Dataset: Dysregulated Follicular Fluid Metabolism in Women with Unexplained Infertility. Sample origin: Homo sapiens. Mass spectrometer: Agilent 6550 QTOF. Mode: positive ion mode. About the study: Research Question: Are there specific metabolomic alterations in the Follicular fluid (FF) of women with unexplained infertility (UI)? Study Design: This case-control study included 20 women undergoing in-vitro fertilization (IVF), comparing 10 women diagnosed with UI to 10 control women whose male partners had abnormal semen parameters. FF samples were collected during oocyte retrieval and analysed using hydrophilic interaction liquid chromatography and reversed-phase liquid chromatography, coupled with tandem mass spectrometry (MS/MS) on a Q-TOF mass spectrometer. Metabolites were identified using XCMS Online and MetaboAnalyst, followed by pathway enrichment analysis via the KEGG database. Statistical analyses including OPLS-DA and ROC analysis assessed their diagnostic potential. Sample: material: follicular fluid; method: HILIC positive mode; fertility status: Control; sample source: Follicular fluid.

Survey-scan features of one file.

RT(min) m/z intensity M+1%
7.89 312.163 2.6e3 -
7.89 115.086 2.5e3 -
7.93 276.103 7.4e3 -
7.93 127.085 4.2e3 -
7.93 426.988 3.3e3 -
7.93 572.322 2.8e3 -
7.93 543.345 2.6e3 -
7.93 553.383 2.6e3 -
7.93 284.167 2.5e3 -
7.93 516.416 2.3e3 -
7.99 537.530 9.4e3 -
7.99 291.127 5.4e3 -
7.99 433.238 3.1e3 -
7.99 600.352 2.8e3 -
7.99 674.028 2.8e3 -
7.99 537.389 2.6e3 -
7.99 188.091 2.5e3 -
7.99 375.257 2.5e3 -
7.99 268.113 2.2e3 -
7.99 161.044 2.1e3 -
7.99 120.081 1.8e3 -
8.05 201.100 5.8e3 -
8.05 170.127 3.5e3 -
8.05 339.032 3.2e3 -
8.05 362.096 2.4e3 -
8.05 515.408 2.4e3 -
8.05 136.085 2.1e3 -
8.05 142.946 2.0e3 -
8.05 192.074 2.0e3 -
8.11 302.303 4.1e3 -
8.11 111.076 3.1e3 -
8.11 381.079 2.6e3 -
8.17 403.197 3.9e3 -
8.17 241.126 3.8e3 -
8.17 128.070 2.6e3 -
8.17 554.319 2.4e3 -
8.23 363.204 9.1e3 -
8.23 495.288 7.1e3 -
8.23 464.249 6.8e3 -
8.23 172.106 6.7e3 -
8.23 441.248 5.4e3 -
8.23 370.215 5.3e3 -
8.23 596.337 4.6e3 -
8.23 101.070 4.5e3 -
8.23 495.145 4.4e3 -
8.23 256.174 3.2e3 -
8.23 590.326 2.4e3 -
8.23 481.276 2.3e3 -
8.23 420.228 2.1e3 -
8.23 564.350 2.0e3 -
8.28 155.080 7.0e3 -
8.28 436.253 6.5e3 -
8.28 424.253 5.8e3 -
8.28 650.237 5.2e3 -
8.28 409.242 4.5e3 -
8.28 102.054 3.0e3 -
8.28 679.375 2.0e3 -
8.35 440.219 3.5e3 -
8.35 549.298 2.7e3 -
8.35 272.256 2.7e3 -
8.41 346.175 3.5e3 -
8.41 282.189 3.1e3 -
8.41 258.276 2.8e3 -
8.41 447.224 2.4e3 -
8.41 377.183 2.2e3 -
8.47 285.082 4.1e3 -
8.47 413.258 2.8e3 -
8.47 216.131 2.4e3 -
8.47 134.070 2.1e3 -
8.47 608.379 2.0e3 -
8.53 264.103 4.2e3 -
8.53 325.184 2.5e3 -
8.53 245.093 2.5e3 -
8.53 813.676 2.4e3 -
8.53 537.389 2.2e3 -
8.59 141.064 2.6e3 -
8.59 127.104 2.4e3 -
8.59 284.328 2.2e3 -
8.59 383.196 2.1e3 -
8.65 316.205 3.1e3 -
8.65 611.283 2.6e3 -
8.72 652.047 7.6e3 -
8.78 124.038 5.5e3 -
8.78 335.173 4.5e3 -
8.78 144.981 3.1e3 -
8.78 446.243 2.2e3 -
8.78 121.074 2.0e3 -
8.84 377.001 3.3e3 -
8.84 436.246 3.1e3 -
8.84 218.211 2.5e3 -
8.84 408.233 2.1e3 -
8.90 267.125 3.5e3 -
8.90 467.259 2.3e3 -
8.90 318.099 2.2e3 -
8.97 145.099 3.0e3 -
9.03 396.223 3.3e3 -
9.03 395.196 3.1e3 -
9.03 157.095 3.1e3 -
9.09 293.185 1.9e3 -
9.21 247.109 9.1e3 -
